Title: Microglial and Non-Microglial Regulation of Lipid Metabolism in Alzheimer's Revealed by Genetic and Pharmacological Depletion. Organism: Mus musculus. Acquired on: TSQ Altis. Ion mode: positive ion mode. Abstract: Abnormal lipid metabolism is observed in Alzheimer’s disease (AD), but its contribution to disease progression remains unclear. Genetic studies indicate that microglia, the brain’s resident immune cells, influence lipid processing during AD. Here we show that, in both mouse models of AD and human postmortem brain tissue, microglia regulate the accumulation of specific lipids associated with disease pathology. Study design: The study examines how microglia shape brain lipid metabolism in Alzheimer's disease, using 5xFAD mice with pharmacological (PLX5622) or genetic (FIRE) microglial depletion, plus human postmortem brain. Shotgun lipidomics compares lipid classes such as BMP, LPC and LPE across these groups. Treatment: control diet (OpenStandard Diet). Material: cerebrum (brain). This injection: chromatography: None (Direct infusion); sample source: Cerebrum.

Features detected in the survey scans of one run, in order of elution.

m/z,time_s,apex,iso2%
689.3,403,2.8e5,-
971.0,403,2.3e5,-
676.2,403,2.3e5,-
977.5,403,2.2e5,-
895.7,404,7.3e5,-
897.8,404,3.8e5,-
949.7,404,2.2e5,-
610.9,404,1.9e5,-
876.9,405,1.7e5,-
749.8,406,4.4e5,-
940.1,406,2.4e5,-
882.2,406,1.8e5,-
687.8,406,3.9e5,-
647.0,406,2.3e5,-
983.1,406,2.2e5,-
640.0,406,1.7e5,-
899.2,407,3.2e5,-
984.0,407,2.6e5,-
624.7,407,1.6e5,-
924.7,408,5.3e5,-
923.9,408,3.2e5,-
944.3,408,2.1e5,-
874.1,408,2.1e5,-
869.0,408,2.1e5,-
952.0,408,2.1e5,-
606.7,408,1.8e5,-
946.2,409,2.5e5,-
719.1,409,2.4e5,-
889.4,409,2.2e5,-
890.3,409,2.1e5,-
967.5,409,1.9e5,-
987.1,409,1.8e5,-
884.1,410,3.3e5,-
829.9,410,3.1e5,-
858.3,410,3.0e5,-
912.5,410,2.9e5,-
903.0,410,2.5e5,-
972.9,410,2.5e5,-
868.2,410,1.7e5,-
955.8,410,5.1e5,-
